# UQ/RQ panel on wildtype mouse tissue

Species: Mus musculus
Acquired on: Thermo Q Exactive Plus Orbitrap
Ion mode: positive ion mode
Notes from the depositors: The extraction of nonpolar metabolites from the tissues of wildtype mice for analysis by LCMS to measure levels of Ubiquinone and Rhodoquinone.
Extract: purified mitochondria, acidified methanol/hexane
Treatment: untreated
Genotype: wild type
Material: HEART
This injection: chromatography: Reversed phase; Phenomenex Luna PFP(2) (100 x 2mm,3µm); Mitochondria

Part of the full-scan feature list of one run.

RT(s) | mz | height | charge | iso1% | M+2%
299 | 697.630 | 2.5e4 | - | - | -
299 | 656.605 | 2.2e4 | - | - | -
299 | 659.513 | 2.0e4 | - | - | -
299 | 838.725 | 1.8e4 | - | - | -
299 | 979.758 | 1.7e4 | - | - | -
299 | 617.604 | 6.2e4 | - | - | -
299 | 945.734 | 6.0e4 | 1 | 81 | -
299 | 830.691 | 4.2e4 | - | - | -
299 | 642.508 | 4.1e4 | - | - | -
299 | 801.610 | 3.7e4 | - | - | -
299 | 842.696 | 3.7e4 | - | - | -
299 | 860.745 | 3.6e4 | - | - | -
299 | 736.680 | 3.4e4 | 1 | 52 | -
299 | 686.546 | 3.4e4 | - | - | -
299 | 875.715 | 3.1e4 | - | - | -
299 | 724.656 | 2.8e4 | - | - | -
299 | 701.520 | 2.8e4 | - | - | -
299 | 809.607 | 2.6e4 | - | - | -
299 | 981.781 | 2.3e4 | - | - | -
299 | 699.608 | 2.3e4 | - | - | -
299 | 984.777 | 2.2e4 | - | - | -
299 | 994.767 | 2.0e4 | - | - | -
299 | 629.503 | 1.9e4 | - | - | -
300 | 900.738 | 5.0e4 | - | - | -
300 | 971.753 | 4.7e4 | 1 | 81 | -
300 | 852.728 | 4.0e4 | - | - | -
300 | 708.650 | 3.6e4 | - | - | -
300 | 654.633 | 3.3e4 | - | - | -
300 | 834.754 | 3.1e4 | - | - | -
300 | 866.704 | 3.0e4 | - | - | -
300 | 775.593 | 3.0e4 | - | - | -
300 | 683.606 | 2.2e4 | - | - | -
300 | 731.600 | 2.1e4 | - | - | -
300 | 715.626 | 2.1e4 | - | - | -
300 | 676.627 | 2.0e4 | 1 | 55 | -
300 | 748.697 | 1.9e4 | - | - | -
301 | 686.415 | 8.3e4 | - | - | -
301 | 655.489 | 5.9e4 | - | - | -
301 | 897.749 | 5.3e4 | - | - | -
301 | 916.725 | 4.9e4 | - | - | -
301 | 621.436 | 4.6e4 | - | - | -
301 | 692.660 | 4.6e4 | 1 | 58 | -
301 | 877.739 | 4.5e4 | - | - | -
301 | 874.725 | 3.8e4 | - | - | -
301 | 688.526 | 3.7e4 | - | - | -
301 | 812.684 | 3.7e4 | - | - | -
301 | 851.723 | 3.6e4 | - | - | -
301 | 764.714 | 3.6e4 | - | - | -
301 | 643.369 | 3.3e4 | - | - | -
301 | 776.718 | 3.2e4 | - | - | -
301 | 810.563 | 3.0e4 | - | - | -
301 | 732.557 | 2.8e4 | - | - | -
301 | 710.653 | 2.7e4 | 1 | 51 | -
301 | 950.805 | 2.7e4 | - | - | -
301 | 703.408 | 2.6e4 | - | - | -
301 | 840.705 | 2.6e4 | - | - | -
301 | 982.776 | 2.4e4 | - | - | -
301 | 742.649 | 2.4e4 | - | - | -
301 | 988.783 | 2.3e4 | - | - | -
301 | 663.638 | 2.1e4 | - | - | -
301 | 753.655 | 2.0e4 | - | - | -
301 | 704.505 | 2.0e4 | - | - | -
301 | 797.138 | 2.0e4 | - | - | -
301 | 817.472 | 5.4e4 | - | - | -
301 | 887.747 | 4.8e4 | - | - | -
301 | 664.655 | 4.8e4 | 1 | 36 | -
301 | 858.696 | 4.2e4 | - | - | -
301 | 615.567 | 4.2e4 | - | - | -
301 | 678.640 | 3.9e4 | 1 | 67 | -
301 | 990.746 | 3.9e4 | - | - | -
301 | 679.482 | 3.8e4 | - | - | -
301 | 952.762 | 3.6e4 | - | - | -
301 | 611.351 | 3.5e4 | - | - | -
301 | 856.706 | 3.4e4 | - | - | -
301 | 658.506 | 3.2e4 | - | - | -
301 | 780.707 | 3.1e4 | - | - | -
301 | 687.406 | 2.9e4 | - | - | -
301 | 961.729 | 2.5e4 | - | - | -
301 | 647.567 | 1.9e4 | - | - | -
301 | 850.764 | 1.9e4 | - | - | -
301 | 765.704 | 1.9e4 | - | - | -
302 | 642.606 | 8.7e4 | 1 | 46 | -
302 | 617.595 | 8.1e4 | - | - | -
302 | 752.523 | 6.8e4 | - | - | -
302 | 973.725 | 5.9e4 | 1 | 79 | -
302 | 975.738 | 4.6e4 | - | - | -
302 | 971.772 | 4.5e4 | - | - | -
302 | 653.638 | 4.5e4 | - | - | -
302 | 888.719 | 4.4e4 | - | - | -
302 | 955.743 | 4.3e4 | - | - | -
302 | 814.635 | 4.2e4 | - | - | -
302 | 956.770 | 4.2e4 | - | - | -
302 | 957.752 | 3.4e4 | - | - | -
302 | 800.680 | 3.3e4 | - | - | -
302 | 958.776 | 3.1e4 | - | - | -
302 | 855.706 | 3.0e4 | - | - | -
302 | 924.788 | 2.9e4 | - | - | -
302 | 621.546 | 2.8e4 | - | - | -
302 | 645.497 | 2.6e4 | - | - | -
302 | 690.524 | 2.5e4 | - | - | -
302 | 739.669 | 2.1e4 | - | - | -
302 | 832.636 | 8.9e4 | - | - | -
302 | 771.610 | 8.1e4 | - | - | -
302 | 772.624 | 7.0e4 | 1 | 64 | -
302 | 740.646 | 6.9e4 | 1 | 68 | -
302 | 820.738 | 3.2e4 | - | - | -
302 | 991.737 | 2.8e4 | - | - | -
302 | 826.157 | 2.6e4 | - | - | -
302 | 605.405 | 2.1e4 | - | - | -
303 | 674.632 | 7.4e4 | 1 | 54 | -
303 | 745.596 | 6.8e4 | - | - | -
303 | 798.642 | 4.4e4 | - | - | -
303 | 951.717 | 3.5e4 | - | - | -
303 | 656.522 | 3.2e4 | - | - | -
303 | 618.610 | 2.2e4 | - | - | -
303 | 848.753 | 2.0e4 | - | - | -
303 | 601.463 | 1.9e4 | - | - | -
303 | 669.620 | 1.8e4 | - | - | -
304 | 878.750 | 8.1e4 | - | - | -
304 | 968.768 | 7.9e4 | - | - | -
304 | 758.663 | 6.6e4 | 1 | 52 | -
304 | 729.599 | 6.1e4 | - | - | -
304 | 787.619 | 5.6e4 | - | - | -
304 | 926.736 | 4.7e4 | - | - | -
304 | 925.715 | 4.5e4 | - | - | -
304 | 755.630 | 4.1e4 | - | - | -
304 | 633.622 | 3.9e4 | - | - | -
304 | 763.602 | 3.9e4 | - | - | -
304 | 855.178 | 3.0e4 | - | - | -
304 | 734.708 | 3.0e4 | - | - | -
304 | 655.521 | 2.9e4 | - | - | -
304 | 834.610 | 2.8e4 | - | - | -
304 | 741.525 | 2.8e4 | - | - | -
304 | 805.584 | 2.7e4 | - | - | -
304 | 844.688 | 2.6e4 | - | - | -
304 | 746.580 | 2.4e4 | - | - | -
304 | 749.553 | 2.3e4 | - | - | -
304 | 947.708 | 6.6e4 | - | - | -
304 | 740.529 | 2.0e4 | - | - | -
304 | 992.761 | 2.0e4 | - | - | -
305 | 949.705 | 4.8e4 | - | - | -
305 | 732.674 | 3.7e4 | 1 | 65 | -
305 | 814.652 | 3.2e4 | - | - | -
305 | 846.738 | 2.3e4 | - | - | -
305 | 834.228 | 2.0e4 | 1 | 66 | -
305 | 883.697 | 8.8e4 | - | - | -
305 | 884.715 | 6.3e4 | - | - | -
305 | 963.815 | 3.5e4 | - | - | -
305 | 731.497 | 2.6e4 | - | - | -
305 | 986.797 | 1.7e4 | - | - | -
305 | 673.528 | 1.7e4 | - | - | -
306 | 752.513 | 6.9e4 | - | - | -
306 | 914.751 | 6.5e4 | - | - | -
306 | 966.775 | 4.5e4 | - | - | -
306 | 716.534 | 3.3e4 | - | - | -
306 | 758.675 | 3.1e4 | - | - | -
306 | 706.674 | 3.0e4 | - | - | -
306 | 667.523 | 2.3e4 | 1 | 62 | -
306 | 781.705 | 1.9e4 | - | - | -
306 | 845.722 | 1.9e4 | - | - | -
307 | 775.607 | 8.0e4 | - | - | -
307 | 786.601 | 4.5e4 | - | - | -
307 | 776.583 | 4.0e4 | - | - | -
307 | 884.198 | 3.1e4 | - | - | -
307 | 754.659 | 2.7e4 | - | - | -
307 | 907.666 | 2.6e4 | - | - | -
307 | 851.721 | 2.5e4 | - | - | -
307 | 724.667 | 2.3e4 | - | - | -
307 | 680.650 | 2.2e4 | - | - | -
307 | 775.450 | 1.9e4 | - | - | -
307 | 673.516 | 1.9e4 | - | - | -
307 | 860.675 | 8.2e4 | 1 | 77 | -
307 | 791.568 | 2.7e4 | 1 | 77 | -
307 | 657.588 | 2.3e4 | - | - | -
308 | 864.763 | 3.0e4 | - | - | -
308 | 766.681 | 2.6e4 | - | - | -
308 | 913.222 | 1.9e4 | - | - | -
308 | 874.741 | 1.8e4 | - | - | -
308 | 724.519 | 1.8e4 | - | - | -
308 | 840.568 | 1.8e4 | - | - | -
308 | 978.772 | 1.7e4 | - | - | -
309 | 927.725 | 5.9e4 | - | - | -
309 | 922.764 | 5.6e4 | - | - | -
309 | 713.577 | 3.4e4 | - | - | -
309 | 859.714 | 3.4e4 | - | - | -
309 | 743.638 | 3.1e4 | - | - | -
309 | 951.812 | 2.0e4 | - | - | -
309 | 733.552 | 1.9e4 | - | - | -
309 | 961.774 | 1.8e4 | - | - | -
309 | 991.739 | 1.7e4 | - | - | -
309 | 708.628 | 6.5e4 | 1 | 51 | -
309 | 751.534 | 3.0e4 | - | - | -
309 | 730.564 | 2.9e4 | - | - | -
309 | 694.649 | 2.0e4 | - | - | -
309 | 706.510 | 1.9e4 | - | - | -
310 | 815.675 | 4.2e4 | - | - | -
310 | 749.545 | 3.1e4 | - | - | -
310 | 729.546 | 1.8e4 | - | - | -
310 | 744.591 | 8.3e4 | - | - | -
310 | 928.746 | 8.3e4 | 1 | 81 | -
310 | 939.769 | 7.2e4 | - | - | -
310 | 884.731 | 6.7e4 | - | - | -
310 | 829.650 | 6.2e4 | 1 | 70 | -
310 | 948.719 | 5.1e4 | - | - | -
310 | 889.747 | 4.7e4 | - | - | -
310 | 641.589 | 4.6e4 | - | - | -
310 | 688.645 | 4.2e4 | 1 | 61 | -
310 | 843.696 | 3.8e4 | 1 | 70 | -
310 | 899.777 | 3.4e4 | - | - | -
310 | 728.565 | 3.3e4 | - | - | -
310 | 669.539 | 3.3e4 | - | - | -
310 | 832.723 | 3.0e4 | - | - | -
310 | 732.544 | 3.0e4 | - | - | -
310 | 658.508 | 2.7e4 | - | - | -
310 | 726.450 | 2.5e4 | - | - | -
310 | 765.528 | 2.0e4 | - | - | -
311 | 966.761 | 7.1e4 | 1 | 62 | -
311 | 916.716 | 7.1e4 | - | - | -
311 | 876.738 | 4.3e4 | 1 | 61 | -
311 | 850.715 | 4.2e4 | - | - | -
311 | 687.537 | 3.5e4 | - | - | -
311 | 942.243 | 2.2e4 | - | - | -
311 | 836.588 | 2.1e4 | - | - | -
311 | 831.671 | 1.9e4 | - | - | -
312 | 827.717 | 8.0e4 | - | - | -
312 | 836.732 | 6.0e4 | - | - | -
312 | 922.739 | 5.4e4 | 1 | 75 | -
312 | 921.715 | 5.0e4 | - | - | -
312 | 687.551 | 4.5e4 | - | - | -
312 | 762.570 | 1.7e4 | - | - | -
312 | 879.757 | 8.3e4 | - | - | -
312 | 854.733 | 7.3e4 | - | - | -
312 | 772.675 | 6.7e4 | 1 | 63 | -
312 | 803.632 | 6.1e4 | - | - | -
312 | 682.606 | 5.6e4 | - | - | -
312 | 957.768 | 2.8e4 | - | - | -
312 | 748.541 | 2.7e4 | - | - | -
312 | 679.178 | 2.5e4 | - | - | -
312 | 767.530 | 2.2e4 | - | - | -
312 | 761.575 | 2.2e4 | - | - | -
312 | 747.690 | 2.1e4 | - | - | -
312 | 703.533 | 1.9e4 | - | - | -
312 | 802.710 | 1.9e4 | - | - | -
312 | 601.463 | 1.8e4 | - | - | -
312 | 729.636 | 1.8e4 | - | - | -
312 | 643.614 | 1.7e4 | - | - | -
313 | 940.760 | 7.7e4 | - | - | -
313 | 997.729 | 6.7e4 | 1 | 66 | -
313 | 804.618 | 3.7e4 | - | - | -
313 | 816.652 | 3.4e4 | - | - | -
313 | 958.771 | 3.1e4 | - | - | -
313 | 837.758 | 2.5e4 | - | - | -
313 | 819.589 | 2.4e4 | - | - | -
313 | 793.590 | 2.3e4 | - | - | -
313 | 785.670 | 2.2e4 | - | - | -
313 | 983.763 | 1.8e4 | - | - | -
313 | 711.642 | 1.7e4 | - | - | -
313 | 902.743 | 7.1e4 | 1 | 72 | -
313 | 629.602 | 2.0e4 | - | - | -
314 | 860.743 | 8.4e4 | - | - | -
314 | 834.733 | 6.3e4 | 1 | 54 | -
314 | 930.750 | 5.7e4 | 1 | 62 | -
314 | 808.712 | 4.5e4 | - | - | -
314 | 748.709 | 3.2e4 | - | - | -
314 | 976.746 | 3.1e4 | - | - | -
314 | 662.640 | 2.6e4 | 1 | 65 | -
314 | 783.684 | 2.1e4 | - | - | -
314 | 738.543 | 2.0e4 | - | - | -
314 | 691.648 | 2.0e4 | - | - | -
314 | 719.546 | 1.9e4 | - | - | -
314 | 971.256 | 1.8e4 | - | - | -
315 | 891.700 | 6.1e4 | - | - | -
315 | 908.797 | 5.3e4 | - | - | -
315 | 666.457 | 3.0e4 | - | - | -
315 | 878.769 | 2.7e4 | - | - | -
315 | 809.728 | 2.6e4 | - | - | -
315 | 730.554 | 1.9e4 | - | - | -
315 | 739.668 | 1.8e4 | - | - | -
315 | 933.817 | 6.1e4 | - | - | -
315 | 934.796 | 4.8e4 | - | - | -
315 | 784.694 | 2.5e4 | - | - | -
315 | 846.754 | 1.8e4 | - | - | -
316 | 937.749 | 8.9e4 | - | - | -
316 | 696.657 | 4.3e4 | 1 | 52 | -
316 | 876.753 | 3.7e4 | - | - | -
316 | 768.679 | 3.6e4 | 1 | 76 | -
316 | 769.679 | 3.4e4 | - | - | -
316 | 625.637 | 3.0e4 | - | - | -
316 | 962.792 | 2.9e4 | - | - | -
316 | 605.605 | 2.0e4 | - | - | -
316 | 729.626 | 1.7e4 | - | - | -
317 | 907.799 | 8.9e4 | - | - | -
317 | 859.642 | 6.8e4 | - | - | -
317 | 929.723 | 5.0e4 | - | - | -
317 | 964.794 | 3.8e4 | - | - | -
317 | 872.739 | 3.7e4 | - | - | -
317 | 758.658 | 2.9e4 | 1 | 55 | -
317 | 659.616 | 2.6e4 | - | - | -
317 | 773.629 | 2.5e4 | - | - | -
317 | 795.703 | 1.7e4 | - | - | -
317 | 833.622 | 9.0e4 | - | - | -
317 | 885.718 | 8.7e4 | - | - | -
317 | 731.621 | 7.4e4 | - | - | -
317 | 867.722 | 6.8e4 | 1 | 57 | -
317 | 789.660 | 6.5e4 | - | - | -
317 | 865.693 | 6.4e4 | - | - | -
317 | 763.648 | 6.2e4 | - | - | -
317 | 757.641 | 5.8e4 | - | - | -
317 | 924.762 | 5.8e4 | - | - | -
317 | 644.618 | 5.3e4 | 1 | 47 | -
317 | 927.724 | 5.2e4 | - | - | -
317 | 631.555 | 5.0e4 | - | - | -
317 | 947.726 | 4.2e4 | 1 | 94 | -
317 | 899.746 | 3.9e4 | - | - | -
317 | 964.814 | 3.7e4 | - | - | -
317 | 642.511 | 3.3e4 | - | - | -
317 | 631.625 | 2.5e4 | - | - | -
317 | 980.799 | 2.0e4 | - | - | -
317 | 731.498 | 2.0e4 | - | - | -
317 | 615.492 | 2.0e4 | - | - | -
318 | 972.782 | 5.1e4 | - | - | -
318 | 920.751 | 4.4e4 | - | - | -
318 | 950.775 | 4.3e4 | - | - | -
318 | 780.680 | 4.0e4 | 1 | 64 | -
318 | 658.611 | 3.8e4 | - | - | -
318 | 915.754 | 3.7e4 | - | - | -
318 | 966.824 | 3.4e4 | - | - | -
318 | 977.734 | 3.3e4 | - | - | -
318 | 713.644 | 3.1e4 | - | - | -
318 | 755.687 | 2.9e4 | - | - | -
318 | 732.644 | 2.5e4 | - | - | -
318 | 737.662 | 2.4e4 | - | - | -
318 | 797.685 | 2.3e4 | - | - | -
318 | 633.629 | 9.0e4 | 1 | 49 | 17
318 | 860.752 | 8.4e4 | - | - | -
318 | 834.745 | 5.8e4 | - | - | -
318 | 945.755 | 5.7e4 | - | - | -
318 | 900.751 | 4.1e4 | - | - | -
318 | 953.737 | 3.9e4 | - | - | -
318 | 951.753 | 3.9e4 | - | - | -
318 | 850.270 | 2.8e4 | 1 | 51 | -
318 | 739.664 | 2.3e4 | - | - | -
318 | 771.670 | 1.8e4 | - | - | -
319 | 655.602 | 7.7e4 | - | - | -
319 | 946.767 | 5.9e4 | - | - | -
319 | 973.766 | 3.6e4 | - | - | -
319 | 656.617 | 3.4e4 | - | - | -
319 | 848.274 | 2.8e4 | 2 | 77 | -
319 | 782.695 | 2.8e4 | 1 | 77 | -
319 | 873.754 | 2.6e4 | - | - | -
319 | 702.660 | 2.5e4 | - | - | -
319 | 989.714 | 1.8e4 | - | - | -
319 | 694.666 | 1.7e4 | - | - | -
320 | 925.744 | 5.1e4 | 1 | 86 | -
320 | 678.679 | 4.7e4 | - | - | -
320 | 936.736 | 4.2e4 | - | - | -
320 | 810.558 | 3.7e4 | - | - | -
320 | 938.287 | 3.1e4 | 1 | 52 | 73
320 | 755.672 | 2.5e4 | - | - | -
320 | 715.251 | 2.3e4 | - | - | -
320 | 776.571 | 2.1e4 | - | - | -
320 | 716.249 | 1.9e4 | 1 | 47 | -
320 | 836.573 | 1.8e4 | - | - | -
320 | 680.654 | 4.1e4 | - | - | -
320 | 835.738 | 3.8e4 | - | - | -
320 | 714.254 | 2.7e4 | - | - | -
320 | 734.698 | 2.7e4 | 1 | 53 | -
320 | 778.735 | 2.5e4 | 1 | 48 | -
320 | 762.690 | 2.3e4 | - | - | -
321 | 910.724 | 4.5e4 | - | - | -
321 | 999.741 | 3.9e4 | - | - | -
321 | 720.690 | 3.6e4 | - | - | -
321 | 824.711 | 3.1e4 | 1 | 77 | -
321 | 750.718 | 2.9e4 | 1 | 57 | -
321 | 713.651 | 2.1e4 | - | - | -
321 | 703.658 | 1.9e4 | - | - | -
321 | 821.730 | 1.8e4 | - | - | -
321 | 682.661 | 1.7e4 | - | - | -
321 | 725.659 | 1.7e4 | - | - | -
321 | 666.698 | 6.7e4 | - | - | -
321 | 815.693 | 3.5e4 | - | - | -
321 | 804.265 | 2.9e4 | - | - | -
321 | 803.625 | 2.9e4 | - | - | -
321 | 879.767 | 2.8e4 | - | - | -
321 | 805.265 | 2.6e4 | 1 | 65 | -
321 | 806.758 | 2.6e4 | - | - | -
321 | 766.702 | 2.3e4 | - | - | -
321 | 677.486 | 1.8e4 | - | - | -
321 | 681.669 | 1.8e4 | - | - | -
321 | 777.580 | 1.8e4 | - | - | -
321 | 661.632 | 1.7e4 | - | - | -
322 | 976.766 | 2.6e4 | - | - | -
323 | 705.131 | 8.4e4 | 1 | 69 | 64
323 | 601.530 | 3.7e4 | - | - | -
323 | 874.773 | 2.8e4 | - | - | -
323 | 721.690 | 1.9e4 | - | - | -
323 | 923.754 | 6.5e4 | - | - | -
323 | 688.519 | 3.6e4 | - | - | -
323 | 667.702 | 3.3e4 | - | - | -
323 | 736.660 | 2.9e4 | - | - | -
